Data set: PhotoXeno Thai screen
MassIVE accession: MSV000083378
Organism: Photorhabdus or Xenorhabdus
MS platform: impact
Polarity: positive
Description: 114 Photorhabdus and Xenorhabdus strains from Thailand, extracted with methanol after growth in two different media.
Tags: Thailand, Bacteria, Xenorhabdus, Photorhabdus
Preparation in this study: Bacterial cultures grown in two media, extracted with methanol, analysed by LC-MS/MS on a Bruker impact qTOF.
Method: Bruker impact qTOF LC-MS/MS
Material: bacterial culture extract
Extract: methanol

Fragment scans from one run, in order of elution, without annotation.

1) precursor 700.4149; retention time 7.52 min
102.0660/0.30
117.0904/0.12
124.0795/0.39
133.0852/1.00
144.0764/0.19
146.0929/0.34
155.0989/0.28
166.0894/0.21
168.1073/0.20
177.1119/0.58
188.1027/0.16
190.1198/0.15
199.1260/0.23
210.1158/0.11
221.1380/0.28
243.1514/0.15
265.1646/0.14
698.0611/0.11

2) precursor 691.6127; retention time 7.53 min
102.0662/0.33
117.0900/0.14
124.0793/0.42
133.0851/1.00
144.0763/0.25
146.0931/0.35
155.0984/0.31
166.0896/0.31
168.1067/0.18
177.1122/0.72
188.1029/0.27
199.1249/0.25
210.1172/0.16
221.1384/0.42
232.1293/0.14
243.1507/0.19
254.1421/0.13
265.1643/0.18

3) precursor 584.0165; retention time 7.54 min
102.0661/0.49
117.0900/0.10
124.0797/0.58
133.0851/1.00
144.0764/0.13
146.0931/0.41
155.0981/0.36
166.0897/0.14
168.1066/0.21
177.1121/0.68
188.1034/0.11
190.1198/0.11
199.1253/0.25
210.1160/0.08
221.1382/0.32
232.1282/0.08
243.1508/0.16
265.1648/0.13

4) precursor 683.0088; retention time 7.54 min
102.0662/0.37
117.0897/0.11
124.0791/0.39
133.0852/1.00
144.0761/0.18
146.0929/0.43
155.0984/0.26
166.0902/0.17
168.1074/0.18
177.1120/0.58
188.1033/0.18
190.1196/0.08
199.1251/0.20
210.1151/0.14
221.1382/0.33
243.1512/0.17
254.1426/0.10
265.1648/0.20

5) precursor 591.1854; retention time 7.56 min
102.0661/0.47
117.0895/0.08
124.0798/0.58
133.0853/1.00
144.0761/0.13
146.0933/0.43
155.0984/0.35
166.0899/0.19
168.1067/0.24
177.1122/0.69
188.1029/0.11
190.1199/0.12
199.1253/0.24
210.1160/0.09
221.1385/0.34
243.1512/0.14
265.1645/0.17
308.1259/0.37

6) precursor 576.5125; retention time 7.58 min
102.0663/0.56
117.0897/0.09
124.0797/0.52
133.0851/1.00
144.0770/0.15
146.0933/0.43
155.0984/0.36
166.0889/0.15
168.1069/0.26
177.1118/0.64
190.1202/0.14
199.1251/0.25
210.1167/0.09
221.1382/0.30
243.1517/0.11
265.1648/0.17
299.1644/0.26
573.5686/0.09

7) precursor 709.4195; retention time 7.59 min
102.0661/0.28
117.0899/0.12
124.0795/0.40
133.0853/1.00
144.0767/0.17
146.0934/0.35
155.0988/0.34
166.0900/0.19
168.1063/0.17
177.1124/0.62
188.1033/0.25
190.1196/0.11
199.1245/0.25
221.1380/0.32
232.1294/0.12
243.1513/0.17
254.1426/0.12
265.1642/0.19

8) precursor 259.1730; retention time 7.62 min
95.0489/0.12
95.0829/0.34
97.0634/0.17
105.0323/1.00
105.0670/0.13
106.0383/0.12
107.0847/0.15
109.0645/0.13
121.0991/0.15
128.0612/0.23
129.0690/0.13
134.9547/0.13
141.0816/0.14
147.9987/0.14
151.0742/0.20
156.0798/0.18
171.0789/0.12
183.0914/0.36

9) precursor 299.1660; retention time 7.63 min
103.0536/0.07
105.0671/0.05
165.0694/0.09
178.0777/0.10
183.0806/0.08
211.0745/0.07
212.0828/0.11
221.0945/0.09
238.0619/0.04
239.1066/1.00
240.1104/0.18
254.0586/0.04
254.1287/0.10
256.1329/0.06
259.0798/0.06
284.0679/0.05
286.1014/0.04
299.1638/0.08

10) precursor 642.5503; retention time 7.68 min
102.0663/0.43
117.0899/0.09
124.0796/0.48
133.0853/1.00
144.0766/0.12
146.0932/0.31
155.0985/0.28
166.0895/0.12
168.1067/0.18
177.1119/0.61
188.1029/0.11
190.1205/0.09
199.1254/0.19
221.1375/0.29
243.1520/0.13
265.1640/0.13
639.6061/0.11
639.8561/0.09

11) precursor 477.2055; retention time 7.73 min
102.0657/1.00
111.0717/0.15
120.0791/0.17
124.0787/0.34
129.1027/0.19
133.0851/0.78
144.0770/0.15
146.0950/0.17
157.0621/0.17
177.1112/0.19
186.1079/0.17
221.1383/0.23
269.1195/0.15
297.1132/0.17
310.0937/0.19
344.1541/0.27
387.1494/0.19
458.2432/0.37

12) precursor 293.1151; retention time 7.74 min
95.0649/0.25
105.0344/0.49
110.0702/1.00
115.0525/0.37
117.0683/0.33
120.9938/0.40
129.0656/0.24
133.0995/0.23
139.0073/0.28
167.0603/0.32
172.0763/0.31
183.0776/0.23
200.0702/0.89
201.0754/0.40
216.9796/0.26
234.1230/0.23
251.1448/0.27
256.1342/0.48

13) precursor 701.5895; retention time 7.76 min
102.0664/0.47
111.0713/0.07
117.0889/0.13
124.0798/0.50
133.0850/1.00
134.0876/0.07
144.0751/0.27
146.0933/0.41
155.0984/0.19
166.0902/0.28
168.1082/0.11
177.1121/0.50
178.1137/0.08
188.1038/0.21
190.1201/0.08
210.1172/0.08
221.1381/0.12
232.1265/0.10

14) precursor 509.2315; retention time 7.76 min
102.0661/0.85
111.0717/0.10
115.0732/0.08
124.0800/0.67
131.0471/0.11
131.0684/0.09
133.0852/1.00
144.0755/0.08
146.0925/0.25
155.0973/0.06
166.0879/0.08
177.1129/0.30
199.1250/0.05
209.1295/0.11
227.1073/0.11
242.1160/0.07
284.1280/0.06
481.2537/0.05

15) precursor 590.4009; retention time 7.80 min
102.0663/0.91
111.0714/0.07
117.0899/0.10
124.0795/0.64
131.0697/0.05
133.0852/1.00
134.0893/0.07
144.0763/0.24
146.0928/0.35
155.0984/0.19
166.0898/0.16
168.1071/0.09
177.1120/0.32
188.1032/0.13
210.1167/0.06
221.1378/0.08
232.1306/0.06
590.4008/0.05

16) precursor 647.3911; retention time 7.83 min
102.0664/0.25
117.0901/0.04
124.0796/0.23
131.0698/0.03
133.0851/0.40
144.0764/0.11
146.0928/0.12
155.0984/0.06
166.0902/0.10
168.1069/0.04
177.1122/0.14
188.1028/0.07
190.1188/0.03
210.1148/0.03
221.1380/0.03
337.0680/1.00
338.0717/0.12
355.0776/0.04

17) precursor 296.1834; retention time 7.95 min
95.0841/0.06
115.0539/0.07
129.0688/0.09
151.0392/0.06
184.0505/0.17
187.0392/0.05
200.0461/0.08
212.0469/0.08
215.0340/0.09
228.0402/0.13
229.0502/0.06
243.0280/0.12
256.0367/0.33
257.0441/0.17
258.0540/0.28
269.0453/0.06
285.0403/0.19
286.0483/1.00

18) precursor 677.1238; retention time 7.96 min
102.0660/0.71
111.0725/0.07
113.0590/0.08
117.0897/0.16
124.0798/0.62
131.0692/0.08
133.0851/1.00
134.0887/0.08
144.0760/0.24
146.0935/0.30
155.0986/0.13
166.0898/0.18
168.1074/0.13
177.1119/0.40
188.1033/0.15
199.1251/0.06
210.1150/0.07
221.1384/0.13

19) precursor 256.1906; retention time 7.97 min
95.0834/0.38
101.9519/0.16
104.0490/0.17
105.0323/1.00
107.0470/0.15
109.0638/0.14
111.0426/0.23
117.0702/0.32
128.0612/0.18
129.0703/0.15
134.9550/0.26
140.0464/0.47
154.9935/0.20
155.0475/0.19
157.1032/0.15
172.1753/0.15
183.0922/0.26
208.2056/0.21

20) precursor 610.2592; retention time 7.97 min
102.0661/0.91
111.0717/0.07
113.0580/0.06
115.0736/0.05
117.0896/0.13
124.0796/0.64
131.0693/0.08
133.0853/1.00
134.0891/0.06
144.0763/0.18
146.0928/0.32
155.0980/0.19
166.0901/0.18
168.1076/0.09
177.1122/0.37
188.1031/0.10
190.1199/0.06
221.1386/0.09

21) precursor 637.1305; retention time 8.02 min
102.0661/0.74
113.0584/0.05
117.0899/0.14
124.0798/0.66
131.0691/0.07
133.0850/1.00
134.0885/0.06
144.0763/0.18
146.0929/0.33
155.0979/0.16
166.0900/0.16
168.1066/0.15
177.1120/0.37
188.1031/0.09
190.1205/0.07
221.1384/0.08
232.1290/0.06
337.0680/0.16

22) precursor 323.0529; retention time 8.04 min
98.9830/0.18
105.0685/0.09
106.0627/0.06
120.0797/0.12
125.0268/0.08
128.0609/0.22
129.0696/0.34
130.0724/0.08
134.9777/0.07
137.0433/0.09
152.9451/0.15
155.0600/0.09
157.0638/1.00
158.0677/0.18
163.9877/0.08
165.0877/0.06
170.9577/0.08
278.2060/0.07

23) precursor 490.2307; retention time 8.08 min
102.0661/0.21
115.0732/0.03
121.0636/0.05
124.0791/0.11
131.0481/0.03
133.0843/0.19
144.0740/0.03
146.0921/0.07
177.1126/0.03
185.1290/0.04
293.0691/0.03
344.1566/0.06
379.1631/0.07
454.2470/0.04
472.2545/0.29
473.2110/0.03
473.2650/0.05
490.2305/1.00

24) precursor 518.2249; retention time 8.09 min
102.0664/1.00
111.0721/0.14
113.0590/0.05
117.0886/0.06
124.0802/0.65
131.0680/0.13
133.0850/0.94
134.0883/0.07
144.0767/0.11
146.0933/0.19
155.0989/0.19
166.0908/0.11
168.1064/0.16
177.1119/0.51
210.1177/0.05
221.1385/0.08
241.1319/0.05
518.2244/0.48

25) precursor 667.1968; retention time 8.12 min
102.0662/0.59
111.0718/0.07
113.0582/0.07
117.0894/0.15
124.0798/0.52
131.0703/0.06
133.0851/1.00
134.0886/0.06
144.0762/0.19
146.0930/0.30
155.0985/0.14
166.0897/0.13
168.1064/0.09
175.0961/0.05
177.1119/0.33
188.1031/0.10
199.1266/0.06
221.1381/0.11

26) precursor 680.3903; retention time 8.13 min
102.0663/0.43
117.0898/0.21
124.0797/0.54
133.0851/1.00
144.0762/0.14
146.0929/0.45
155.0982/0.33
166.0903/0.17
168.1068/0.29
177.1117/0.69
188.1030/0.16
190.1195/0.16
199.1248/0.21
221.1385/0.35
232.1294/0.12
243.1519/0.14
254.1432/0.12
265.1642/0.18

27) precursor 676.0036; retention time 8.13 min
102.0662/0.68
117.0896/0.16
124.0796/0.64
131.0693/0.10
133.0852/1.00
134.0881/0.08
144.0764/0.14
146.0926/0.34
155.0990/0.16
166.0902/0.19
168.1071/0.13
175.0963/0.06
177.1119/0.47
188.1028/0.09
190.1204/0.05
199.1244/0.08
210.1167/0.07
221.1384/0.07

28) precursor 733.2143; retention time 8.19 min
102.0665/0.23
117.0899/0.20
124.0797/0.41
131.0701/0.08
133.0851/1.00
134.0878/0.08
146.0919/0.24
155.0982/0.28
168.1062/0.27
177.1124/0.56
190.1189/0.12
199.1249/0.20
212.1332/0.08
221.1384/0.28
243.1519/0.14
265.1654/0.10
309.1907/0.09
315.1609/0.08

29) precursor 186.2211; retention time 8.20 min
97.0273/0.23
97.9670/1.00
98.0971/0.18
100.0589/0.14
100.9301/0.30
105.0308/0.27
105.0702/0.23
115.0552/0.36
118.9468/0.15
118.9995/0.26
126.9657/0.44
128.9390/0.26
133.0644/0.24
139.9726/0.19
140.0452/0.34
152.0578/0.22
154.0607/0.15
163.0235/0.14

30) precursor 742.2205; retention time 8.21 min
102.0666/0.58
117.0901/0.22
124.0795/0.44
131.0683/0.08
133.0848/1.00
144.0775/0.15
146.0932/0.33
155.0980/0.18
166.0895/0.20
168.1071/0.19
175.0951/0.07
177.1130/0.34
190.1209/0.10
199.1264/0.09
221.1397/0.16
705.1512/0.07
737.9255/0.08
738.4247/0.10
